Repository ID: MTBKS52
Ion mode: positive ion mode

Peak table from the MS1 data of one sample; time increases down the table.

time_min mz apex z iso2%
0.06 158.010 1.1e1 - -
0.07 143.965 1.7e1 - -
0.08 158.006 1.6e1 - -
0.10 159.971 1.2e1 - -
0.12 145.934 2.4e1 - -
0.14 128.955 4.3e1 - -
0.14 107.954 1.3e1 - -
0.14 263.871 1.0e1 - -
0.16 117.936 1.8e1 - -
0.17 118.943 1.2e1 - -
0.18 156.972 1.0e1 - -
0.23 135.947 1.4e1 - -
0.24 195.918 1.1e1 - -
0.25 112.965 1.2e1 - -
0.30 143.963 2.6e1 - -
0.31 139.972 1.4e1 - -
0.31 258.893 1.1e1 - -
0.33 128.954 4.7e1 - -
0.33 145.936 3.9e1 - -
0.36 186.963 2.7e1 - -
0.36 114.966 1.3e1 - -
0.37 118.944 1.3e1 - -
0.41 117.939 2.7e1 - -
0.41 102.016 1.0e1 - -
0.41 145.933 2.5e1 - -
0.41 139.966 1.6e1 - -
0.41 135.951 1.4e1 - -
0.41 142.968 1.1e1 - -
0.41 159.971 9.1e0 - -
0.48 100.936 1.0e1 - -
0.49 114.970 1.2e1 - -
0.50 143.966 2.7e1 - -
0.53 135.947 1.2e1 - -
0.55 145.933 2.4e1 - -
0.55 139.969 1.8e1 - -
0.56 118.947 1.8e1 - -
0.56 111.028 1.1e1 - -
0.57 130.969 4.4e1 - -
0.57 135.951 1.6e1 - -
0.57 258.890 1.1e1 - -
0.57 107.952 1.0e1 - -
0.58 130.971 3.9e1 - -
0.59 140.965 1.0e1 - -
0.60 156.971 9.4e0 - -
0.63 241.887 1.2e1 - -
0.63 128.957 3.1e1 - -
0.63 186.960 2.3e1 - -
0.65 145.936 3.0e1 - -
0.68 146.171 3.7e1 - -
0.69 116.988 2.2e1 - -
0.70 411.927 4.8e1 - -
0.70 129.029 3.6e1 - -
0.70 301.903 3.5e1 - -
0.70 497.917 2.9e1 - -
0.70 499.904 2.9e1 - -
0.70 133.004 2.6e1 - -
0.70 152.039 2.4e1 - -
0.70 483.861 2.3e1 - -
0.70 559.854 2.2e1 - -
0.70 185.964 1.7e1 - -
0.70 684.840 1.6e1 - -
0.71 702.800 3.5e1 - -
0.71 272.947 2.2e1 - -
0.71 233.925 2.2e1 - -
0.71 110.268 2.0e1 - -
0.71 271.951 2.0e1 - -
0.71 156.021 1.7e1 - -
0.71 369.879 1.6e1 - -
0.71 752.860 1.5e1 - -
0.72 296.946 4.4e1 - -
0.72 123.044 3.4e1 - -
0.72 556.865 3.1e1 - -
0.72 105.005 3.1e1 - -
0.72 446.835 2.9e1 - -
0.72 117.949 2.8e1 - -
0.72 645.846 2.8e1 - -
0.72 145.944 1.7e1 - -
0.72 328.904 1.4e1 - -
0.72 646.841 1.0e1 - -
0.74 113.970 2.7e1 - -
0.78 1352.403 4.7e1 - -
0.78 1470.339 4.2e1 - -
0.78 1089.499 3.9e1 - -
0.78 1604.280 3.3e1 - -
0.79 1376.373 4.7e1 - -
0.79 1350.400 3.6e1 - -
0.79 1260.419 3.5e1 - -
0.79 1251.430 3.3e1 - -
0.79 1102.519 3.0e1 - -
0.79 1494.319 2.9e1 - -
0.79 1252.425 4.4e1 - -
0.79 1176.452 4.1e1 - -
0.79 1554.315 3.7e1 - -
0.83 336.954 4.6e1 - -
0.83 134.048 4.6e1 - -
0.84 176.893 1.9e1 - -
0.85 322.974 2.0e1 - -
0.85 223.980 2.0e1 - -
0.85 120.069 3.1e1 - -
0.86 560.193 2.5e1 - -
